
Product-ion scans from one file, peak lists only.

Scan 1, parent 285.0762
{"peaks": [[285.0762, 100]]}
